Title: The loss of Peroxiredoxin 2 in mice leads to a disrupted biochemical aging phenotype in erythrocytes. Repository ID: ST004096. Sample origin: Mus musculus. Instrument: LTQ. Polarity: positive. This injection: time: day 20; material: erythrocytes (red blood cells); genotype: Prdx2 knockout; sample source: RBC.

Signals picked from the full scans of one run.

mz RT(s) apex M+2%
380.3 357 1.3e4 -
304.2 357 1.3e4 -
632.9 357 1.1e4 -
878.6 357 1.0e4 -
105.1 357 9.7e3 -
704.3 357 9.6e3 -
728.5 357 8.7e3 -
943.9 357 7.1e3 -
149.0 357 3.9e4 -
816.5 357 2.5e4 -
765.5 357 2.4e4 -
860.5 357 2.1e4 -
194.2 357 1.8e4 -
925.6 357 1.7e4 -
221.1 357 1.1e4 -
342.3 357 1.0e4 -
585.3 357 8.8e3 -
724.8 357 8.7e3 -
266.3 357 8.1e3 -
134.2 357 6.5e3 -
917.4 357 6.0e3 -
383.4 358 4.9e4 -
758.4 358 2.0e4 -
172.3 358 1.9e4 -
822.3 358 1.9e4 -
846.6 358 1.7e4 -
774.8 358 1.7e4 -
663.1 358 1.5e4 -
744.4 358 1.4e4 -
237.2 358 1.2e4 -
870.4 358 1.2e4 -
890.2 358 1.0e4 -
533.5 358 1.0e4 -
756.7 358 9.9e3 -
705.6 358 9.2e3 -
956.5 358 7.3e3 -
385.3 358 4.3e4 -
548.3 358 8.9e3 -
349.3 358 8.0e3 -
248.2 358 7.1e3 -
717.5 358 1.5e4 -
303.3 358 1.4e4 -
845.4 358 9.3e3 -
440.1 359 4.7e4 -
781.6 359 1.9e4 -
561.3 359 1.2e4 -
551.0 359 1.2e4 -
458.2 359 1.2e4 -
552.5 359 1.2e4 -
987.4 359 8.1e3 -
146.2 359 7.1e3 -
447.3 359 1.7e4 -
733.3 359 1.5e4 -
494.8 360 3.0e4 -
438.1 360 2.2e4 -
439.0 360 1.7e4 -
748.4 360 1.6e4 -
496.3 360 4.0e4 -
886.8 360 3.3e4 -
731.4 360 3.3e4 -
625.1 360 2.6e4 -
480.2 360 2.4e4 -
591.5 360 2.2e4 -
626.2 360 1.8e4 -
860.7 360 1.8e4 -
854.7 360 1.6e4 -
841.5 360 1.4e4 -
309.4 360 1.3e4 -
798.6 360 4.9e4 -
768.3 360 2.9e4 -
528.8 360 2.8e4 -
529.9 360 1.7e4 -
312.2 360 1.7e4 -
998.6 360 1.5e4 -
886.1 360 1.5e4 -
862.2 360 1.5e4 -
690.4 360 1.3e4 -
261.2 360 8.8e3 -
600.7 360 8.5e3 -
883.3 360 8.1e3 -
816.5 361 4.6e4 -
459.2 361 3.1e4 -
524.1 361 2.6e4 -
462.3 361 2.0e4 -
833.2 361 1.1e4 -
488.5 361 6.3e3 -
364.5 361 3.0e4 -
468.0 361 2.4e4 -
424.2 361 1.5e4 -
505.5 361 6.4e3 -
278.6 362 3.1e4 -
517.5 362 1.6e4 -
647.6 362 5.8e3 -
130.3 363 4.2e4 -
795.5 363 1.3e4 -
361.7 363 1.2e4 -
262.3 363 8.6e3 -
486.3 363 7.0e3 -
303.1 363 6.7e3 -
129.1 363 2.9e4 -
134.2 363 9.8e3 -
672.0 363 9.4e3 -
464.6 363 6.1e3 -
172.3 363 1.4e4 -
272.4 363 1.0e4 -
754.6 363 9.9e3 -
723.5 363 9.4e3 -
875.4 363 9.2e3 -
137.1 363 7.2e3 -
337.0 364 2.6e4 -
497.3 364 8.7e3 -
116.1 364 5.9e3 -
148.4 364 3.1e4 -
133.1 364 2.0e4 -
207.2 364 1.7e4 -
822.8 364 1.3e4 -
858.4 364 1.1e4 -
444.5 364 1.0e4 -
247.1 364 9.4e3 -
370.2 364 8.8e3 -
744.3 365 3.6e4 -
798.3 365 2.7e4 -
327.3 365 1.7e4 -
344.4 365 1.9e4 -
889.4 365 1.8e4 -
891.6 365 1.6e4 -
984.7 365 8.4e3 -
564.6 365 7.8e3 -
833.5 365 2.0e4 -
879.2 365 1.5e4 -
477.6 365 1.2e4 -
683.5 365 1.1e4 -
145.2 365 1.0e4 -
428.3 365 8.8e3 -
378.3 365 8.4e3 -
843.7 366 2.4e4 -
794.5 366 2.3e4 -
578.4 366 2.1e4 -
652.1 366 2.1e4 -
846.4 366 1.9e4 -
406.5 366 1.7e4 -
842.3 366 1.6e4 -
687.9 366 1.1e4 -
805.8 366 5.3e4 -
820.5 366 4.1e4 -
894.4 366 3.6e4 -
425.5 366 3.5e4 -
701.0 366 2.6e4 -
817.6 366 2.5e4 -
725.5 366 2.3e4 -
844.2 366 2.2e4 -
873.6 366 2.1e4 -
422.2 366 1.4e4 -
722.4 366 1.4e4 -
852.2 366 1.3e4 -
778.5 366 1.3e4 -
430.4 366 1.2e4 -
319.2 366 1.0e4 -
654.6 366 9.9e3 -
604.2 366 6.8e3 -
819.8 367 4.5e4 -
435.5 367 4.3e4 -
431.4 367 4.0e4 -
437.2 367 3.3e4 -
160.4 367 3.2e4 -
848.3 367 2.6e4 -
703.5 367 2.4e4 -
495.9 367 2.3e4 -
320.9 367 2.2e4 -
270.4 367 2.2e4 -
634.1 367 1.9e4 -
821.2 367 1.8e4 -
890.2 367 1.7e4 -
591.5 367 1.5e4 -
459.3 367 1.5e4 -
444.2 367 1.5e4 -
190.2 367 1.3e4 -
697.6 367 1.2e4 -
465.3 367 9.7e3 -
282.3 367 9.0e3 -
896.5 367 4.2e4 -
774.4 367 4.2e4 -
681.5 367 4.0e4 -
818.5 367 3.6e4 -
898.5 367 3.5e4 -
356.2 367 3.2e4 -
824.5 367 2.5e4 -
691.4 367 2.3e4 -
104.2 367 2.3e4 -
858.4 367 2.2e4 -
850.1 367 2.1e4 -
423.3 367 2.1e4 -
661.3 367 2.0e4 -
316.2 367 2.0e4 -
321.4 367 1.9e4 -
317.2 367 1.7e4 -
630.4 367 1.7e4 -
446.3 367 1.7e4 -
885.0 367 1.6e4 -
783.9 367 1.6e4 -
